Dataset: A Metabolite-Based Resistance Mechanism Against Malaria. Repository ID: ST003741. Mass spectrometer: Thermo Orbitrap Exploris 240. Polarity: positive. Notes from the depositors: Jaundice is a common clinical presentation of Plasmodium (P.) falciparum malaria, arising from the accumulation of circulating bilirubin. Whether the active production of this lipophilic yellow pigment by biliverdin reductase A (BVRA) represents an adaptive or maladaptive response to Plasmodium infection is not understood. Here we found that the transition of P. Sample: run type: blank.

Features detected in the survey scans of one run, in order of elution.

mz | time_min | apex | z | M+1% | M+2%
183.020 | 7.94 | 1.0e4 | - | - | -
455.823 | 7.94 | 9.7e3 | - | - | -
227.127 | 7.95 | 9.8e3 | - | - | -
297.864 | 7.99 | 1.8e4 | - | - | -
557.444 | 7.99 | 9.6e3 | - | - | -
361.872 | 8.00 | 2.6e4 | - | - | -
306.894 | 8.00 | 2.4e4 | - | - | -
351.843 | 8.00 | 1.4e4 | - | - | -
374.881 | 8.00 | 1.1e4 | - | - | -
72.044 | 8.02 | 1.1e4 | - | - | -
302.196 | 8.02 | 1.0e4 | - | - | -
163.123 | 8.02 | 1.0e4 | - | - | -
150.112 | 8.02 | 9.4e3 | - | - | -
280.263 | 8.03 | 1.0e4 | - | - | -
142.097 | 8.05 | 1.3e4 | - | - | -
303.883 | 8.05 | 9.7e3 | - | - | -
362.870 | 8.06 | 1.0e4 | - | - | -
212.944 | 8.08 | 4.4e4 | - | - | -
119.118 | 8.08 | 1.5e4 | - | - | -
158.964 | 8.08 | 1.4e4 | - | - | -
310.912 | 8.08 | 1.0e4 | - | - | -
360.874 | 8.09 | 2.2e4 | - | - | -
149.952 | 8.09 | 1.5e4 | - | - | -
393.297 | 8.09 | 1.2e4 | - | - | -
218.150 | 8.09 | 9.9e3 | - | - | -
324.864 | 8.09 | 9.5e3 | - | - | -
227.175 | 8.11 | 1.0e4 | - | - | -
101.107 | 8.12 | 1.5e4 | - | - | -
202.915 | 8.12 | 1.4e4 | - | - | -
199.988 | 8.12 | 1.2e4 | - | - | -
182.985 | 8.12 | 1.0e4 | - | - | -
146.154 | 8.14 | 9.8e3 | - | - | -
71.060 | 8.14 | 9.4e3 | - | - | -
386.837 | 8.15 | 9.7e3 | - | - | -
312.238 | 8.15 | 9.5e3 | - | - | -
238.907 | 8.17 | 2.9e4 | - | - | -
96.081 | 8.17 | 1.3e4 | - | - | -
163.965 | 8.17 | 1.2e4 | - | - | -
480.334 | 8.17 | 1.1e4 | - | - | -
62.060 | 8.18 | 1.5e4 | - | - | -
